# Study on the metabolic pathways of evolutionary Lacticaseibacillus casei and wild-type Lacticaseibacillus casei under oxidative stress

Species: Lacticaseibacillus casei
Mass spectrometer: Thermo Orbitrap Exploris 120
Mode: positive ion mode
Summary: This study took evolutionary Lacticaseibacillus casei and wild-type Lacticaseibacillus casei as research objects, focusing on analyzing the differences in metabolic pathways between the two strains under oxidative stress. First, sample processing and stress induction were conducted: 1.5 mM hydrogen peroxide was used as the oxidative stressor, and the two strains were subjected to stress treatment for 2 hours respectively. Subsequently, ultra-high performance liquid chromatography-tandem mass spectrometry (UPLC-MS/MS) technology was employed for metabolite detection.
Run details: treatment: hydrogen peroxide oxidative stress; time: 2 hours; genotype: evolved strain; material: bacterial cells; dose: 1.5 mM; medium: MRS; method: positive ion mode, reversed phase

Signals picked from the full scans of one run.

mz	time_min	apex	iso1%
780.547	5.82	1.8e6	46
960.684	5.85	1.8e6	57
572.437	5.86	2.1e6	33
568.457	5.86	3.2e6	36
740.553	5.86	2.0e6	47
528.411	5.87	3.4e6	29
489.340	5.88	2.0e6	24
484.384	5.89	4.3e6	26
916.657	5.89	3.2e6	-
440.358	5.89	3.5e6	25
445.314	5.89	1.8e6	24
396.332	5.90	2.7e6	21
401.287	5.90	2.0e6	22
284.295	5.91	2.4e6	18
101.071	5.92	7.6e6	-
696.526	5.93	2.2e6	-
877.586	5.93	2.2e6	53
872.630	5.94	5.1e6	51
279.232	5.96	2.9e6	17
297.242	5.96	2.8e6	22
652.500	5.96	2.2e6	43
473.399	5.96	1.9e6	-
828.604	5.99	6.1e6	48
833.560	5.99	2.6e6	51
149.023	6.00	7.7e6	-
608.473	6.00	2.3e6	38
124.087	6.01	6.3e6	-
101.071	6.01	8.9e6	-
209.069	6.02	4.5e6	26
229.583	6.02	2.3e6	25
327.632	6.02	2.0e6	37
210.067	6.02	1.9e6	-
784.578	6.03	7.1e6	-
789.534	6.03	3.2e6	51
785.582	6.04	3.0e6	-
569.402	6.05	2.5e6	30
564.447	6.05	2.5e6	43
525.376	6.07	2.8e6	34
481.350	6.07	2.7e6	27
520.421	6.07	2.3e6	34
90.055	6.07	2.0e6	-
476.394	6.07	1.8e6	-
740.552	6.09	6.6e6	45
272.258	6.09	5.4e6	19
745.508	6.09	2.9e6	-
228.232	6.11	1.9e6	-
696.526	6.12	5.7e6	40
701.481	6.14	2.6e6	41
226.159	6.14	6.0e6	21
265.252	6.15	6.6e6	20
652.499	6.17	3.6e6	40
657.455	6.17	2.0e6	39
935.602	6.21	3.4e6	110
957.615	6.21	2.8e6	86
960.092	6.21	1.8e6	54
338.342	6.21	1.3e7	25
608.473	6.21	2.4e6	36
938.079	6.22	2.7e6	92
848.051	6.24	1.1e7	24
891.576	6.24	7.5e6	103
872.542	6.24	6.4e6	56
913.589	6.24	5.7e6	102
870.567	6.24	4.8e6	17
916.568	6.24	3.8e6	-
936.605	6.24	2.2e6	-
299.258	6.25	2.9e6	20
830.526	6.25	2.3e6	80
839.037	6.25	2.2e6	-
894.053	6.25	5.3e6	102
869.563	6.26	1.0e7	93
916.066	6.26	3.7e6	63
871.069	6.26	2.2e6	-
847.549	6.26	1.2e7	-
850.027	6.26	8.2e6	-
861.050	6.26	2.2e6	103
817.527	6.26	2.8e6	-
830.490	6.26	2.2e6	91
851.533	6.26	1.9e6	83
809.018	6.27	2.1e6	59
853.043	6.27	1.8e6	-
786.502	6.27	2.7e6	-
773.499	6.28	2.6e6	-
872.040	6.28	6.8e6	-
764.486	6.28	2.7e6	86
846.702	6.28	2.0e6	-
803.523	6.29	1.3e7	85
825.537	6.29	1.3e7	82
806.001	6.29	9.9e6	84
828.014	6.29	9.6e6	84
850.529	6.29	7.8e6	59
848.553	6.29	5.5e6	15
839.541	6.29	2.7e6	-
827.043	6.29	2.4e6	-
852.502	6.29	2.1e6	-
787.006	6.29	2.4e6	24
808.515	6.30	2.4e6	-
826.541	6.30	5.8e6	20
742.473	6.30	2.6e6	83
921.099	6.30	1.8e6	-
485.289	6.31	4.4e6	34
